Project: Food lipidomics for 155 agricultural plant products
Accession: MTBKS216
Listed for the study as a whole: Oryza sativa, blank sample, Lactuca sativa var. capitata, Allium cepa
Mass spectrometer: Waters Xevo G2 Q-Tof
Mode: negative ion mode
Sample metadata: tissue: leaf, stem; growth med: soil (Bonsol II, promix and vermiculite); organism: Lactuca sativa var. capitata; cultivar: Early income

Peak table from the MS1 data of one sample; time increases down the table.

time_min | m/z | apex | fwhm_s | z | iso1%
11.98 | 755.443 | 2.1e2 | 2 | - | -
11.98 | 182.838 | 1.8e2 | 1 | - | -
11.99 | 672.466 | 6.9e2 | 3 | - | -
11.99 | 320.715 | 2.4e2 | 3 | - | -
12.00 | 157.053 | 3.2e2 | 2 | - | -
12.00 | 697.470 | 2.8e2 | 2 | - | -
12.00 | 756.433 | 2.5e2 | 3 | - | -
12.00 | 698.475 | 2.3e2 | 1 | - | -
12.00 | 754.417 | 2.2e2 | 3 | - | -
12.00 | 112.998 | 1.6e2 | 4 | - | -
12.01 | 120.060 | 4.3e2 | 3 | - | -
12.01 | 320.721 | 3.6e2 | 3 | - | -
12.01 | 734.473 | 1.9e2 | 2 | - | -
12.03 | 673.483 | 4.0e2 | 2 | - | -
12.03 | 322.719 | 3.2e2 | 7 | - | -
12.03 | 813.394 | 2.4e2 | 3 | - | -
12.03 | 146.966 | 2.4e2 | 2 | - | -
12.05 | 756.441 | 3.0e2 | 3 | - | -
12.05 | 139.005 | 2.2e2 | 1 | - | -
12.05 | 951.506 | 2.2e2 | 1 | - | -
12.05 | 106.041 | 2.3e2 | 2 | - | -
12.05 | 199.807 | 1.8e2 | 2 | - | -
12.05 | 672.472 | 3.9e2 | 1 | - | -
12.06 | 110.040 | 2.1e2 | 3 | - | -
12.07 | 144.886 | 3.4e2 | 2 | - | -
12.07 | 324.718 | 1.8e2 | 2 | - | -
12.07 | 187.941 | 2.5e2 | 1 | - | -
12.08 | 144.882 | 4.1e2 | 5 | - | -
12.08 | 791.416 | 1.6e2 | 5 | - | -
12.08 | 134.040 | 1.6e2 | 3 | - | -
12.08 | 142.883 | 2.7e2 | 3 | - | -
12.08 | 322.716 | 2.5e2 | 1 | - | -
12.09 | 733.449 | 2.7e2 | 2 | - | -
12.09 | 951.519 | 3.0e2 | 1 | - | -
12.09 | 937.523 | 3.3e2 | 2 | - | -
12.09 | 113.000 | 2.1e2 | 3 | - | -
12.10 | 672.460 | 5.0e2 | 3 | 1 | 43
12.10 | 146.876 | 2.9e2 | 2 | - | -
12.11 | 697.479 | 5.4e2 | 6 | - | -
12.11 | 139.008 | 1.9e2 | 2 | - | -
12.11 | 286.761 | 1.6e2 | 2 | - | -
12.12 | 320.716 | 3.9e2 | 5 | - | -
12.13 | 696.463 | 6.9e2 | 4 | - | -
12.13 | 110.035 | 1.9e2 | 2 | - | -
12.14 | 142.883 | 5.9e2 | 1 | - | -
12.14 | 755.448 | 1.9e2 | 2 | - | -
12.15 | 694.463 | 3.2e2 | 2 | - | -
12.15 | 731.433 | 1.8e2 | 1 | - | -
12.16 | 696.472 | 5.1e2 | 7 | - | -
12.16 | 146.881 | 1.7e2 | 2 | - | -
12.16 | 793.423 | 3.5e2 | 2 | - | -
12.16 | 698.490 | 2.5e2 | 2 | - | -
12.16 | 797.445 | 1.6e2 | 1 | - | -
12.17 | 144.882 | 4.0e2 | 4 | - | -
12.17 | 729.407 | 1.8e2 | 2 | - | -
12.17 | 123.061 | 1.6e2 | 1 | - | -
12.17 | 937.508 | 1.7e2 | 2 | - | -
12.18 | 134.035 | 2.8e2 | 2 | - | -
12.18 | 187.943 | 3.2e2 | 2 | - | -
12.18 | 734.462 | 2.4e2 | 2 | - | -
12.18 | 670.445 | 2.4e2 | 3 | - | -
12.19 | 694.464 | 4.2e2 | 1 | - | -
12.19 | 485.288 | 2.2e2 | 2 | - | -
12.19 | 226.899 | 2.1e2 | 2 | - | -
12.19 | 731.418 | 1.9e2 | 3 | - | -
12.20 | 697.476 | 5.6e2 | 4 | 1 | 44
12.20 | 691.436 | 3.5e2 | 1 | - | -
12.20 | 673.477 | 2.5e2 | 5 | - | -
12.20 | 106.044 | 3.1e2 | 1 | - | -
12.21 | 707.449 | 3.2e2 | 1 | - | -
12.21 | 322.719 | 2.7e2 | 3 | - | -
12.22 | 197.809 | 2.7e2 | 4 | - | -
12.22 | 769.423 | 2.3e2 | 1 | - | -
12.22 | 937.541 | 1.9e2 | 3 | - | -
12.22 | 699.495 | 2.4e2 | 2 | - | -
12.23 | 146.963 | 2.1e2 | 3 | - | -
12.23 | 100.933 | 1.6e2 | 2 | - | -
12.23 | 696.463 | 5.7e2 | 3 | - | -
12.23 | 139.008 | 2.3e2 | 1 | - | -
12.24 | 197.805 | 2.0e2 | 3 | - | -
12.24 | 692.440 | 1.8e2 | 1 | - | -
12.24 | 780.448 | 1.6e2 | 2 | - | -
12.24 | 694.452 | 3.9e2 | 5 | - | -
12.25 | 691.429 | 3.1e2 | 1 | - | -
12.25 | 485.279 | 1.9e2 | 3 | - | -
12.25 | 127.053 | 1.6e2 | 1 | - | -
12.26 | 144.882 | 5.1e2 | 4 | - | -
12.26 | 951.506 | 1.6e2 | 1 | - | -
12.26 | 123.060 | 3.2e2 | 1 | - | -
12.26 | 146.969 | 2.8e2 | 2 | - | -
12.26 | 729.423 | 1.8e2 | 1 | - | -
12.27 | 753.423 | 1.7e2 | 1 | - | -
12.27 | 142.883 | 2.6e2 | 2 | - | -
12.27 | 324.712 | 1.8e2 | 2 | - | -
12.28 | 781.449 | 1.6e2 | 2 | - | -
12.28 | 734.457 | 1.9e2 | 1 | - | -
12.29 | 673.475 | 3.4e2 | 3 | - | -
12.29 | 938.542 | 3.1e2 | 1 | - | -
12.29 | 791.413 | 1.7e2 | 2 | - | -
12.29 | 670.445 | 5.3e2 | 1 | - | -
